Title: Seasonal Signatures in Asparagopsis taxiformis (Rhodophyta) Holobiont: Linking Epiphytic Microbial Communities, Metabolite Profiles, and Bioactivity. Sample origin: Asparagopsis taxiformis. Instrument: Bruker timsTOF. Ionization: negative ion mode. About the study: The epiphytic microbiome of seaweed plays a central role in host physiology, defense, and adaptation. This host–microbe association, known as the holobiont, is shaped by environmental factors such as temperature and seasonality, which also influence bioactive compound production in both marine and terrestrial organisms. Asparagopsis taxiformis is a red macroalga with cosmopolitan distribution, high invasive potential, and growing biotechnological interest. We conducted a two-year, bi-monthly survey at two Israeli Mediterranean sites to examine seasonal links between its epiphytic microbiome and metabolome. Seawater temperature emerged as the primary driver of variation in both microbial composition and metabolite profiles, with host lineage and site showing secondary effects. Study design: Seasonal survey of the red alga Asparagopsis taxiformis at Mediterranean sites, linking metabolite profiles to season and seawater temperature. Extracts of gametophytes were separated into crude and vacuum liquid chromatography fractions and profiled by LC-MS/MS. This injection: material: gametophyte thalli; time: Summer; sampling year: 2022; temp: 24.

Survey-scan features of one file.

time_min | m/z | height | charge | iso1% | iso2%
0.51 | 318.7413 | 1.7e4 | - | - | -
0.51 | 222.8805 | 1.6e4 | - | - | -
0.51 | 320.7395 | 1.6e4 | - | - | -
0.51 | 322.7570 | 1.6e4 | - | - | -
0.51 | 458.7550 | 1.5e4 | - | - | -
0.51 | 302.8068 | 1.5e4 | - | - | -
0.51 | 202.8987 | 1.5e4 | - | - | -
0.51 | 464.7686 | 1.5e4 | - | - | -
0.51 | 204.8967 | 1.5e4 | - | - | -
0.51 | 536.6662 | 1.5e4 | - | - | -
0.51 | 342.8683 | 1.4e4 | - | - | -
0.51 | 460.7529 | 1.4e4 | - | - | -
0.51 | 486.6680 | 1.4e4 | - | - | -
0.51 | 468.7652 | 1.3e4 | - | - | -
0.51 | 338.8725 | 1.3e4 | - | - | -
0.51 | 412.7351 | 1.3e4 | - | - | -
0.51 | 188.9195 | 1.3e4 | - | - | -
0.51 | 173.0817 | 1.2e4 | - | - | -
0.51 | 320.8440 | 1.2e4 | - | - | -
0.51 | 190.9173 | 1.2e4 | - | - | -
0.51 | 240.8335 | 1.2e4 | - | - | -
0.51 | 224.8379 | 1.1e4 | - | - | -
0.51 | 124.9882 | 1.1e4 | - | - | -
0.51 | 330.8113 | 1.0e4 | - | - | -
0.51 | 322.8598 | 1.0e4 | - | - | -
0.51 | 332.8099 | 1.0e4 | - | - | -
0.51 | 288.8368 | 1.0e4 | - | - | -
0.51 | 284.8409 | 9.9e3 | - | - | -
0.51 | 322.8420 | 9.9e3 | - | - | -
0.51 | 398.7382 | 9.7e3 | - | - | -
0.51 | 394.7415 | 9.5e3 | - | - | -
0.51 | 338.7514 | 9.4e3 | - | - | -
0.51 | 410.6873 | 9.3e3 | - | - | -
0.51 | 162.9619 | 9.1e3 | - | - | -
0.51 | 176.9191 | 9.1e3 | - | - | -
0.51 | 160.9224 | 8.7e3 | - | - | -
0.51 | 103.0037 | 8.5e3 | - | - | -
0.51 | 142.9987 | 8.5e3 | - | - | -
0.51 | 304.8489 | 8.2e3 | - | - | -
0.51 | 178.9175 | 8.1e3 | - | - | -
0.51 | 286.8215 | 7.9e3 | - | - | -
0.51 | 162.9205 | 7.4e3 | - | - | -
0.51 | 304.8316 | 7.2e3 | - | - | -
0.51 | 292.7647 | 7.1e3 | - | - | -
0.51 | 112.9867 | 7.1e3 | - | - | -
0.53 | 366.7648 | 2.7e5 | 1 | 5 | 97
0.53 | 346.7387 | 1.2e5 | 1 | 5 | 101
0.53 | 364.7668 | 9.2e4 | 1 | 6 | -
0.53 | 370.7608 | 8.7e4 | 1 | 5 | -
0.53 | 344.7409 | 4.1e4 | - | - | -
0.53 | 322.8151 | 2.9e4 | - | - | -
0.53 | 181.0539 | 2.3e4 | - | - | -
0.53 | 402.7851 | 1.8e4 | - | - | -
0.53 | 404.7840 | 1.6e4 | - | - | -
0.53 | 179.0382 | 1.6e4 | - | - | -
0.53 | 444.6257 | 1.6e4 | - | - | -
0.53 | 302.8339 | 1.5e4 | - | - | -
0.53 | 173.0136 | 1.5e4 | - | - | -
0.53 | 400.7710 | 1.1e4 | - | - | -
0.53 | 288.8544 | 1.1e4 | - | - | -
0.53 | 442.6277 | 1.1e4 | - | - | -
0.53 | 406.7596 | 9.6e3 | - | - | -
0.53 | 300.8360 | 9.1e3 | - | - | -
0.53 | 446.6232 | 8.8e3 | - | - | -
0.53 | 408.7576 | 8.6e3 | - | - | -
0.53 | 226.8350 | 8.4e3 | - | - | -
0.53 | 418.6288 | 8.2e3 | - | - | -
0.53 | 332.7594 | 8.0e3 | - | - | -
0.56 | 286.7401 | 3.5e4 | - | - | -
0.56 | 278.7165 | 2.7e4 | - | - | -
0.56 | 280.7146 | 2.6e4 | - | - | -
0.56 | 236.9082 | 2.4e4 | - | - | -
0.56 | 238.9064 | 2.3e4 | - | - | -
0.56 | 332.7283 | 2.0e4 | - | - | -
0.56 | 334.7261 | 1.9e4 | - | - | -
0.56 | 258.8114 | 1.8e4 | - | - | -
0.56 | 216.8011 | 1.6e4 | - | - | -
0.56 | 416.6304 | 1.4e4 | - | - | -
0.56 | 142.9172 | 1.2e4 | - | - | -
0.56 | 256.8137 | 1.2e4 | - | - | -
0.56 | 414.6326 | 1.0e4 | - | - | -
0.56 | 140.9193 | 1.0e4 | - | - | -
0.56 | 282.7122 | 9.8e3 | - | - | -
0.56 | 276.7189 | 9.3e3 | - | - | -
0.56 | 134.9857 | 8.9e3 | - | - | -
0.56 | 214.8027 | 8.6e3 | - | - | -
0.56 | 260.8094 | 8.4e3 | - | - | -
0.56 | 218.7991 | 7.7e3 | - | - | -
0.56 | 267.8207 | 7.7e3 | - | - | -
0.59 | 201.0257 | 4.2e4 | 1 | 19 | 14
0.59 | 296.6883 | 2.3e4 | - | - | -
0.59 | 298.6862 | 2.2e4 | - | - | -
0.59 | 178.9351 | 1.3e4 | - | - | -
0.59 | 180.9332 | 1.2e4 | - | - | -
0.59 | 294.6901 | 1.2e4 | - | - | -
0.59 | 300.6838 | 1.1e4 | - | - | -
0.62 | 217.0034 | 3.0e5 | 1 | 6 | 2
0.62 | 174.9926 | 6.2e4 | 1 | 4 | -
0.62 | 374.9926 | 2.2e4 | 1 | 12 | -
0.62 | 202.9878 | 1.8e4 | - | - | -
0.62 | 132.9821 | 1.2e4 | - | - | -
0.62 | 332.9823 | 1.2e4 | - | - | -
0.66 | 200.8381 | 1.9e4 | - | - | -
0.66 | 284.7421 | 1.9e4 | - | - | -
0.66 | 288.7381 | 1.8e4 | - | - | -
0.66 | 198.8402 | 1.1e4 | - | - | -
0.68 | 202.8361 | 9.4e3 | - | - | -
0.73 | 215.8491 | 3.5e4 | - | - | -
0.73 | 217.8471 | 1.7e4 | - | - | -
0.73 | 213.8511 | 1.7e4 | - | - | -
0.77 | 263.8354 | 1.6e4 | - | - | -
0.77 | 228.8508 | 8.4e3 | - | - | -
0.77 | 360.8199 | 7.6e3 | 1 | 21 | -
0.79 | 261.8386 | 1.9e4 | - | - | -
0.81 | 230.8488 | 1.5e4 | - | - | -
0.83 | 214.8939 | 9.3e4 | 1 | 5 | 25
0.83 | 212.8961 | 7.3e4 | 1 | 4 | -
0.83 | 309.8236 | 2.2e4 | - | - | -
0.83 | 228.8331 | 1.6e4 | - | - | -
0.83 | 232.8468 | 8.5e3 | - | - | -
0.88 | 230.8311 | 7.7e3 | - | - | -
0.89 | 120.9117 | 8.5e3 | - | - | -
0.89 | 118.9137 | 8.1e3 | - | - | -
0.91 | 258.8436 | 6.0e5 | 1 | 5 | 49
0.91 | 256.8457 | 2.9e5 | 1 | 5 | -
1.40 | 121.0295 | 1.1e4 | - | - | -
1.42 | 350.7359 | 1.2e4 | - | - | -
3.51 | 246.9266 | 9.1e3 | - | - | -
4.21 | 420.6770 | 1.2e4 | - | - | -
4.25 | 414.7511 | 7.4e3 | - | - | -
4.39 | 296.7607 | 1.2e4 | - | - | -
4.39 | 468.6634 | 7.7e3 | - | - | -
4.43 | 292.7648 | 3.6e4 | 1 | 5 | -
4.43 | 466.6649 | 2.3e4 | - | - | -
4.43 | 462.6689 | 8.4e3 | - | - | -
4.44 | 464.6668 | 2.4e4 | - | - | -
4.46 | 290.7667 | 1.3e4 | - | - | -
4.48 | 294.7627 | 3.6e4 | 1 | 4 | -
4.57 | 318.7617 | 3.4e4 | 1 | 6 | -
4.57 | 420.6937 | 1.9e4 | - | - | -
4.59 | 320.7597 | 1.0e5 | 1 | 5 | 104
4.59 | 324.7555 | 3.3e4 | 1 | 5 | -
4.59 | 418.6949 | 1.3e4 | - | - | -
4.61 | 422.6920 | 1.4e4 | - | - | -
4.61 | 144.0457 | 9.0e3 | - | - | -
4.62 | 304.9322 | 1.2e4 | - | - | -
4.69 | 143.1079 | 3.2e4 | 1 | 9 | -
4.69 | 179.0352 | 2.2e4 | 1 | 11 | -
4.69 | 364.7316 | 7.2e3 | - | - | -
4.80 | 414.6832 | 9.4e3 | - | - | -
4.86 | 326.7257 | 4.7e4 | 1 | 4 | -
4.86 | 568.6921 | 1.2e4 | 1 | 16 | -
4.88 | 328.7236 | 5.4e4 | 1 | 4 | 50
4.88 | 570.6904 | 1.9e4 | 1 | 12 | 66
4.88 | 324.7279 | 1.4e4 | - | - | -
4.88 | 500.6846 | 1.0e4 | - | - | -
4.99 | 538.7001 | 9.2e3 | - | - | -
4.99 | 178.0511 | 8.2e3 | - | - | -
5.04 | 181.1348 | 1.2e5 | 1 | 11 | -
5.07 | 402.8338 | 1.9e4 | - | - | -
5.12 | 184.8230 | 2.1e4 | - | - | -
5.14 | 424.6680 | 7.4e3 | - | - | -
5.14 | 422.6740 | 7.2e3 | - | - | -
5.17 | 182.8251 | 3.9e4 | - | - | -
5.19 | 180.8272 | 2.2e4 | - | - | -
5.19 | 178.8444 | 2.1e4 | - | - | -
5.19 | 180.8423 | 1.9e4 | - | - | -
5.22 | 602.5135 | 1.1e4 | - | - | -
5.22 | 390.6835 | 7.4e3 | - | - | -
5.25 | 370.6748 | 5.5e5 | 1 | 3 | -
5.25 | 158.8451 | 2.6e5 | - | - | -
5.25 | 228.8331 | 6.6e4 | 1 | 4 | 50
5.25 | 308.7594 | 1.0e4 | - | - | -
5.25 | 310.7574 | 1.0e4 | - | - | -
5.25 | 600.5152 | 8.5e3 | - | - | -
5.27 | 372.6728 | 8.1e5 | 1 | 3 | 67
5.27 | 160.8431 | 5.3e5 | - | - | -
5.27 | 162.8410 | 2.4e5 | - | - | -
5.27 | 368.6769 | 1.3e5 | 1 | 4 | -
5.27 | 376.6688 | 1.3e5 | - | - | -
5.27 | 498.7516 | 5.9e4 | 1 | 33 | 104
5.27 | 226.8351 | 3.5e4 | 1 | 4 | -
5.27 | 280.9115 | 2.9e4 | 1 | 29 | 103
5.27 | 496.7536 | 2.1e4 | - | - | -
5.27 | 502.7476 | 2.0e4 | 1 | 11 | -
5.27 | 497.7554 | 1.7e4 | - | - | -
5.27 | 112.9857 | 1.5e4 | - | - | -
5.27 | 604.5114 | 7.8e3 | - | - | -
5.27 | 764.3633 | 7.5e3 | - | - | -
5.27 | 620.5239 | 7.2e3 | - | - | -
5.33 | 598.7204 | 8.8e3 | - | - | -
5.37 | 287.1867 | 6.3e4 | 1 | 16 | -
5.37 | 239.0779 | 1.9e4 | - | - | -
5.42 | 418.1998 | 4.1e4 | 1 | 27 | -
5.42 | 638.5991 | 9.1e3 | - | - | -
5.42 | 636.6011 | 8.8e3 | - | - | -
5.47 | 157.1235 | 3.0e4 | 1 | 11 | -
5.47 | 482.6735 | 8.6e3 | - | - | -
5.49 | 293.1762 | 8.4e4 | 1 | 18 | -
5.49 | 236.1057 | 2.6e4 | - | - | -
